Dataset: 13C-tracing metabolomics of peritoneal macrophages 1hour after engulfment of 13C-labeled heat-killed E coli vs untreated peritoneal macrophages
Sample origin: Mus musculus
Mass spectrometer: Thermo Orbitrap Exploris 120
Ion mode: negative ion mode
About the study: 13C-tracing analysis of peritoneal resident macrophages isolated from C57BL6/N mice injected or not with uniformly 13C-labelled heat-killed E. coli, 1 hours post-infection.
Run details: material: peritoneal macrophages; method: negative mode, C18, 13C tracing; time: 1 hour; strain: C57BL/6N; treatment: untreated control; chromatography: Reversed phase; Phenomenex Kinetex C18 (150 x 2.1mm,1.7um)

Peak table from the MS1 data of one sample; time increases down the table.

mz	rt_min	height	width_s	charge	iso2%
863.565	2.14	2.3e5	2	-	-
365.233	2.14	2.3e5	5	-	-
375.278	2.14	1.9e5	2	-	-
134.047	2.14	1.6e5	3	-	-
407.283	2.14	1.6e5	5	-	-
325.202	2.14	1.3e5	4	-	-
391.271	2.14	1.2e5	2	-	-
365.172	2.14	1.2e5	2	-	-
207.139	2.14	2.2e5	2	-	-
329.270	2.14	2.2e5	2	-	-
413.197	2.14	2.0e5	2	-	-
439.307	2.14	1.7e5	4	-	-
794.547	2.14	1.6e5	2	-	-
403.197	2.14	1.6e5	3	-	-
483.297	2.14	1.6e5	1	-	-
769.495	2.14	1.4e5	1	-	-
779.590	2.14	1.4e5	2	-	-
253.145	2.15	8.1e5	2	-	-
289.129	2.15	1.2e5	3	-	-
725.469	2.15	2.3e5	1	-	-
357.192	2.15	2.0e5	3	-	-
309.207	2.15	1.8e5	5	-	-
320.902	2.16	4.9e5	2	-	-
474.879	2.16	3.6e5	2	-	-
323.223	2.16	3.4e5	2	-	-
282.928	2.16	2.8e5	1	-	-
491.870	2.16	2.7e5	1	-	-
476.876	2.16	2.6e5	2	-	-
681.443	2.16	2.5e5	2	-	-
347.171	2.16	1.7e5	2	-	-
390.294	2.16	1.7e5	7	-	-
384.176	2.16	1.6e5	5	-	-
716.523	2.16	1.4e5	3	-	-
318.905	2.16	7.4e5	2	-	-
520.394	2.16	6.9e5	14	-	-
316.908	2.16	6.7e5	1	-	-
486.898	2.16	6.4e5	2	-	-
343.249	2.16	5.9e5	2	-	-
637.417	2.16	4.7e5	2	-	-
492.889	2.16	4.6e5	1	-	-
